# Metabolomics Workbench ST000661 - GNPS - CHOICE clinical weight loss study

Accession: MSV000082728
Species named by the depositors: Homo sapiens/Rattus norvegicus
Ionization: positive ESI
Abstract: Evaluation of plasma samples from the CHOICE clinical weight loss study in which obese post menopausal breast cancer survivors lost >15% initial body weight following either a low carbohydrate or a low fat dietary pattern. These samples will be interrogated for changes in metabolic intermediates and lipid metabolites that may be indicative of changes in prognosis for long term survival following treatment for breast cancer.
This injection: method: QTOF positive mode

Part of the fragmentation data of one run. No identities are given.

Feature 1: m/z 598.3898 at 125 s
++++, > 50 % at m/z 598.3867.
+++, 15–50 % at m/z 184.0731.
++, 4–15 % at m/z 104.1086, 435.2452, 509.2903, 557.3520, 581.4533.
+, ≤ 4 % at m/z 59.0632, 190.0252, 195.0343, 404.3360, 435.2703, 476.1901, 509.3174, 538.1277, 538.2209, 538.3354, 538.3666, 539.2637, 557.1743, 563.4097, 580.3773.

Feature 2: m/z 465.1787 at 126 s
++++, > 50 % at m/z 259.0133, 465.1784.
+++, 15–50 % at m/z 195.0414, 213.0522.
++, 4–15 % at m/z 83.0512, 113.0000, 117.0157, 147.0211, 149.0442.
+, ≤ 4 % at m/z 71.0600, 129.0126, 165.0283, 224.0592, 229.0023, 283.0533, 299.0894, 357.0701, 373.1115, 405.0912, 409.1113, 447.1699.

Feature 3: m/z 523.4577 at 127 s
++++, > 50 % at m/z 505.4197.
+++, 15–50 % at m/z 184.0735, 185.0791, 487.4122, 505.3541.
++, 4–15 % at m/z 86.0987, 104.1053, 125.0006, 129.0548, 147.0199, 213.0504, 403.3654, 406.3826, 450.1699, 463.2148, 469.4067, 469.4349.
+, ≤ 4 % at m/z 95.0873, 104.1173, 105.1129, 171.1367, 184.1083, 195.0329, 201.1616, 225.1866, 279.2253, 307.2720, 469.3900.

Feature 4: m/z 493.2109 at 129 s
++++, > 50 % at m/z 433.1540.
+++, 15–50 % at m/z 321.0287, 335.1782, 377.0911.
++, 4–15 % at m/z 215.1419, 223.0513, 271.2054, 279.1147.
+, ≤ 4 % at m/z 243.1741, 244.9960.

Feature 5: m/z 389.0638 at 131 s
++++, > 50 % at m/z 195.0367.
+++, 15–50 % at m/z 116.9687, 371.0547.
++, 4–15 % at m/z 134.9785.
+, ≤ 4 % at m/z 152.9892, 389.0643.

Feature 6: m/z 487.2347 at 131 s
++++, > 50 % at m/z 427.0121, 487.2381.
+++, 15–50 % at m/z 232.9794, 235.1108, 281.0654, 324.9148.
++, 4–15 % at m/z 151.0535, 217.1015, 281.0842, 427.2079.
+, ≤ 4 % at m/z 149.0359, 149.0531.

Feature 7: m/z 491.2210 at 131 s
++++, > 50 % at m/z 379.0938, 491.2207.
+++, 15–50 % at m/z 322.0312, 323.0341, 378.0911, 435.1553, 435.1652.
++, 4–15 % at m/z 147.0194, 377.0894.
+, ≤ 4 % at m/z 175.0200, 195.0371.

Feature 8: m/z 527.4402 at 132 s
++++, > 50 % at m/z 184.0724, 185.0774, 186.0813.
+++, 15–50 % at m/z 59.0625, 59.0707, 457.1515, 471.1152, 509.3035, 509.4069.
++, 4–15 % at m/z 457.1645.
+, ≤ 4 % at m/z 125.0013, 187.0862.

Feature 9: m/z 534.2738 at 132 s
++++, > 50 % at m/z 433.1523, 534.2744.
+++, 15–50 % at m/z 377.0918.
++, 4–15 % at m/z 244.9979, 321.0369, 489.2247.
+, ≤ 4 % at m/z 147.0219, 241.0579, 478.2212, 489.2005.

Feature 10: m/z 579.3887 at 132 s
++++, > 50 % at m/z 579.3970.
++, 4–15 % at m/z 281.1534, 337.1941, 355.2162, 385.2190, 447.3573, 561.3777, 561.4720.
+, ≤ 4 % at m/z 59.0620, 184.0779, 299.1525, 301.2108, 339.1955, 519.2841, 543.4603, 561.4013.

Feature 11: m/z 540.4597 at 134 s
++++, > 50 % at m/z 505.4227.
+++, 15–50 % at m/z 487.4044, 487.4265, 504.4237, 522.4211, 523.4247.
++, 4–15 % at m/z 95.0886, 189.1706, 259.1219, 279.2346, 321.0321, 459.4273, 523.4598.

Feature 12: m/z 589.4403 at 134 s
++++, > 50 % at m/z 589.4410.
++, 4–15 % at m/z 201.0447, 395.0706, 529.3121, 548.3890, 571.4453.
+, ≤ 4 % at m/z 59.0681, 195.0329, 309.2048, 317.2049, 319.2213, 337.2327, 433.3376, 469.1734, 507.1902, 529.3404, 548.2388, 553.4581, 571.2097.

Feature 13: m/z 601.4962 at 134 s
++++, > 50 % at m/z 601.4938.
+++, 15–50 % at m/z 345.2079, 560.3691, 560.4406.
++, 4–15 % at m/z 345.2305, 460.2213, 489.3453, 504.2542, 541.3099, 559.2557, 565.4374, 583.2765, 583.3668, 583.4792.
+, ≤ 4 % at m/z 377.1905, 407.3554, 538.4600, 542.3557, 565.3939.

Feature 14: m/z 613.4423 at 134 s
++++, > 50 % at m/z 613.4423.
+++, 15–50 % at m/z 578.4863.
++, 4–15 % at m/z 560.4684, 596.4924.
+, ≤ 4 % at m/z 272.9648, 279.2308, 335.2293, 337.2357, 341.3341, 376.3683, 392.3597, 435.3430, 436.3527, 493.2125, 506.3560, 524.3639, 553.2379, 553.3282, 553.3718, 553.4354, 559.4692, 572.2107, 595.2510, 595.2849, 595.3401, 595.4062, 595.4349, 595.4762.

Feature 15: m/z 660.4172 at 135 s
++++, > 50 % at m/z 660.4189.
+++, 15–50 % at m/z 184.0740, 600.2909.
++, 4–15 % at m/z 600.2089, 600.2594, 601.3290.
+, ≤ 4 % at m/z 104.1073, 162.9549, 240.1051, 477.3214, 562.3105, 582.2532, 601.2977, 622.3184, 624.3329, 658.3093.

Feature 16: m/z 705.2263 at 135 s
++++, > 50 % at m/z 448.9949, 511.1992, 705.2288.
+++, 15–50 % at m/z 217.0174.
++, 4–15 % at m/z 455.1379, 645.2287, 664.3792.
+, ≤ 4 % at m/z 272.9746, 295.1903, 364.8995, 449.0329, 646.3715.

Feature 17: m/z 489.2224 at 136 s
++++, > 50 % at m/z 232.9824, 489.2204.
++, 4–15 % at m/z 147.0181, 148.8900, 234.9890, 294.9966, 377.0862, 429.0130.
+, ≤ 4 % at m/z 146.8734, 377.1125, 433.1483.

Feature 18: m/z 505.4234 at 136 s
++++, > 50 % at m/z 446.2724, 505.4217.
+++, 15–50 % at m/z 263.1257, 445.1735, 445.3982, 464.1630, 464.1909, 469.3264, 469.4055, 487.3084, 487.4247.
++, 4–15 % at m/z 206.9363, 217.0190.
+, ≤ 4 % at m/z 183.0408.

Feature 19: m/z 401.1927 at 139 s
++++, > 50 % at m/z 401.1897.
++, 4–15 % at m/z 289.0685.
+, ≤ 4 % at m/z 299.1769.

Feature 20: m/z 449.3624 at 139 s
++++, > 50 % at m/z 428.7589, 431.3490.
+++, 15–50 % at m/z 195.0365, 403.3534, 413.3409.
++, 4–15 % at m/z 319.2589.
+, ≤ 4 % at m/z 116.9664.

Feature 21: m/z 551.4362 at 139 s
++++, > 50 % at m/z 295.1928, 551.4440.
+++, 15–50 % at m/z 184.0723, 491.2266.
++, 4–15 % at m/z 125.0604, 185.0772, 234.9762, 447.3754, 490.2303, 533.4693.
+, ≤ 4 % at m/z 59.0668, 195.0310, 491.1395.

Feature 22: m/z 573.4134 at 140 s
++++, > 50 % at m/z 573.4194.
+++, 15–50 % at m/z 195.0348.
++, 4–15 % at m/z 453.1811, 513.2215, 513.3240, 555.4340.
+, ≤ 4 % at m/z 116.9675, 289.1479, 295.1949, 379.2658, 513.1368, 537.4213, 541.3870.

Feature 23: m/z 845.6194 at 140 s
++++, > 50 % at m/z 845.6210.
+++, 15–50 % at m/z 651.4411.
++, 4–15 % at m/z 184.0725, 546.3542, 589.2827, 650.4322, 785.3984.
+, ≤ 4 % at m/z 195.0415, 395.0789, 651.4759, 785.4281, 827.5389.

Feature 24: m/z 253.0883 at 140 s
++++, > 50 % at m/z 116.9690, 195.0361.
+++, 15–50 % at m/z 59.0642.
++, 4–15 % at m/z 134.9791, 253.0883.
+, ≤ 4 % at m/z 88.9394, 114.9514.

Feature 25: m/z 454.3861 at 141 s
++++, > 50 % at m/z 454.3858.
++, 4–15 % at m/z 85.0299, 149.0225, 217.0132, 391.3650, 419.3480.
+, ≤ 4 % at m/z 71.0873, 97.1040, 189.1658, 279.2393, 369.1628, 413.1841, 437.3551.

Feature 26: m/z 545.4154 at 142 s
++++, > 50 % at m/z 545.4178.
+++, 15–50 % at m/z 104.1080, 504.2003, 506.3628.
++, 4–15 % at m/z 60.0861, 184.0728, 485.2847, 486.2672, 487.2661, 487.2802, 504.3429.
+, ≤ 4 % at m/z 491.3866.

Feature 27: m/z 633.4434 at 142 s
++++, > 50 % at m/z 633.4442.
++, 4–15 % at m/z 195.0408, 299.1458, 535.8609, 536.3565, 615.1605.
+, ≤ 4 % at m/z 184.0709, 255.1173, 429.1604, 453.2049, 498.1403, 513.2072, 535.8936, 546.3429, 547.3466, 554.3262, 603.3156, 615.4054, 616.1982.

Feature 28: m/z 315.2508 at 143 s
++++, > 50 % at m/z 185.1160, 241.1796, 315.2470.
+++, 15–50 % at m/z 139.1139, 149.0953, 232.9858, 237.0013.
++, 4–15 % at m/z 93.0724, 121.1013.
+, ≤ 4 % at m/z 69.0832, 81.0712.

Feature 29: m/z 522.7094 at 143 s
++++, > 50 % at m/z 184.0735, 328.3217, 486.3945.
+++, 15–50 % at m/z 104.1110, 328.3650, 504.4201.
++, 4–15 % at m/z 166.0639, 487.4133, 504.3569.

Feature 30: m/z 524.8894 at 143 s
++++, > 50 % at m/z 184.0734.
+++, 15–50 % at m/z 104.1083, 506.3606.
++, 4–15 % at m/z 86.0988, 125.0008, 341.3052, 522.7109.
+, ≤ 4 % at m/z 60.0851, 166.0638, 258.1105, 447.2863, 507.3658.

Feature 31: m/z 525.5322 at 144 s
++++, > 50 % at m/z 184.0735, 507.3632.
+++, 15–50 % at m/z 104.1086, 185.0765.
++, 4–15 % at m/z 86.0987, 105.1119, 125.0006, 342.3088, 523.7109.
+, ≤ 4 % at m/z 166.0624, 258.1101, 341.3049, 448.2900.

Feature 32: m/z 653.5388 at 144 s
++++, > 50 % at m/z 653.5408.
+++, 15–50 % at m/z 184.0729.
++, 4–15 % at m/z 59.0630, 59.0815, 184.0946, 459.3491, 524.3928, 563.3438, 580.2295, 635.3549.
+, ≤ 4 % at m/z 98.9965, 186.0818, 217.0195.

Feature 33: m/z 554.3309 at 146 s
++++, > 50 % at m/z 184.0733, 554.3331.
+++, 15–50 % at m/z 125.0003, 506.3604.
++, 4–15 % at m/z 86.0998, 104.1051, 166.0657, 341.3105, 355.0681, 377.0835, 402.0388, 447.2828, 537.1799.
+, ≤ 4 % at m/z 163.0205, 289.1708, 496.3393.

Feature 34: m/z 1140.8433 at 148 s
++++, > 50 % at m/z 546.3517, 1140.8380.
++, 4–15 % at m/z 487.2807.
+, ≤ 4 % at m/z 524.3646.

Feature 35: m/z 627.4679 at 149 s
++++, > 50 % at m/z 627.4676.
++, 4–15 % at m/z 104.1083.
+, ≤ 4 % at m/z 184.0798, 219.1729, 269.3029, 407.3049, 517.2753, 543.3465, 625.4724.

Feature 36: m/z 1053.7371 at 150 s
++++, > 50 % at m/z 1053.7374.
++, 4–15 % at m/z 530.3804.
+, ≤ 4 % at m/z 104.1075, 471.2959, 488.3276, 506.2976, 524.3647, 538.3903, 546.3477, 546.3774, 547.3598, 562.3105, 569.3535, 572.3721, 771.1821, 771.3015, 771.3210, 772.4440, 844.5627, 882.5896, 993.5887.

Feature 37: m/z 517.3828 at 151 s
++++, > 50 % at m/z 517.3848.
+++, 15–50 % at m/z 195.0356, 237.1459.
++, 4–15 % at m/z 235.0763, 239.1613, 301.2153, 303.2315.
+, ≤ 4 % at m/z 116.9666, 177.0247, 219.1337, 234.9855, 245.1551, 301.2018, 457.1792, 459.2782, 459.3035, 476.3105.

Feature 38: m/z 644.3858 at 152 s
++++, > 50 % at m/z 644.3944.
+++, 15–50 % at m/z 461.3252, 585.3152.
++, 4–15 % at m/z 301.0464, 626.2770.
+, ≤ 4 % at m/z 146.9793, 584.3164, 642.3438.

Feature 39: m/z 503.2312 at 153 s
++++, > 50 % at m/z 377.0922, 503.2338.
+++, 15–50 % at m/z 321.0324, 433.1495.
++, 4–15 % at m/z 147.0205, 239.0525, 241.0594, 433.1739.
+, ≤ 4 % at m/z 165.0284, 175.0130.

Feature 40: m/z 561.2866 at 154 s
++++, > 50 % at m/z 459.2128, 520.2700, 561.2809.
+++, 15–50 % at m/z 59.0664.
++, 4–15 % at m/z 59.0630, 184.0749.
+, ≤ 4 % at m/z 59.0704.

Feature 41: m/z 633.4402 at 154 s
++++, > 50 % at m/z 633.4464.
++, 4–15 % at m/z 615.4367.
+, ≤ 4 % at m/z 269.3137, 299.1415, 319.2022, 353.2007, 355.2161, 467.2353, 518.2704.

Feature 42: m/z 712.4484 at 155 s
++++, > 50 % at m/z 712.4537.
+++, 15–50 % at m/z 529.3864, 637.3080, 653.3788.
++, 4–15 % at m/z 581.2446.
+, ≤ 4 % at m/z 184.0748, 430.0098, 441.9857, 469.1292, 525.1784.

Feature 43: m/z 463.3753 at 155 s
++++, > 50 % at m/z 403.2215, 463.3686.
++, 4–15 % at m/z 165.0928, 195.0380, 403.2064, 427.3519, 445.3704.

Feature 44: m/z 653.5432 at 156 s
++++, > 50 % at m/z 525.1791, 581.2420, 637.3083.
+++, 15–50 % at m/z 337.0233, 393.0852, 469.1201, 653.5411.
++, 4–15 % at m/z 59.0647, 147.1154, 184.0752, 295.1119.
+, ≤ 4 % at m/z 147.1351, 239.0423, 371.2213, 413.0507, 459.3416, 597.2279, 636.2835.

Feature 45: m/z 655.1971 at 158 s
++++, > 50 % at m/z 637.3046, 638.3083.
+++, 15–50 % at m/z 581.2445, 582.2457.
++, 4–15 % at m/z 525.1795, 526.1813.
+, ≤ 4 % at m/z 337.0250, 393.0878, 469.1137.

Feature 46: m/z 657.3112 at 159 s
++++, > 50 % at m/z 640.3132.
+++, 15–50 % at m/z 584.2512, 637.3022, 638.3074.
++, 4–15 % at m/z 527.1843, 528.1922, 581.2407, 582.2437, 583.2479, 639.3121.
+, ≤ 4 % at m/z 525.1801, 526.1805, 654.3331, 655.3328.

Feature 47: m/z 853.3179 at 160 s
++++, > 50 % at m/z 659.2844, 853.3142.
+++, 15–50 % at m/z 217.0176.

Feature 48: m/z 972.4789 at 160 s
++++, > 50 % at m/z 637.3049.
+++, 15–50 % at m/z 654.3307, 972.4813.
++, 4–15 % at m/z 581.2419.

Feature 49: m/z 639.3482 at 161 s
++++, > 50 % at m/z 583.2485.
+++, 15–50 % at m/z 527.1848, 582.2461.
++, 4–15 % at m/z 337.0231, 338.0268, 339.0294, 394.0893, 395.0928, 471.1227, 526.1823.
+, ≤ 4 % at m/z 393.0847, 470.1196.

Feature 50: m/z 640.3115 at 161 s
++++, > 50 % at m/z 640.3139.
+++, 15–50 % at m/z 583.2496, 584.2507.
++, 4–15 % at m/z 526.1870, 527.1910, 528.1862.
+, ≤ 4 % at m/z 297.1172, 337.0224, 338.0292, 339.0262, 340.0368, 393.0971, 394.0940, 395.0873, 470.1285, 471.1236, 472.1417, 582.2368.

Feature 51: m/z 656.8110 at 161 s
++++, > 50 % at m/z 637.3068, 639.3074.
+++, 15–50 % at m/z 581.2431, 583.2493, 656.8091.
++, 4–15 % at m/z 525.1740, 527.1857, 582.2476, 654.3294.
+, ≤ 4 % at m/z 337.0248, 393.0880, 470.1200, 471.1246, 525.2013, 583.2838, 640.3050, 648.2952.
